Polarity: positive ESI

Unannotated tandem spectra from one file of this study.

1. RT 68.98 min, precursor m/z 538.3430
{"x": [520.3131, 538.3430], "relInt": [100, 94]}
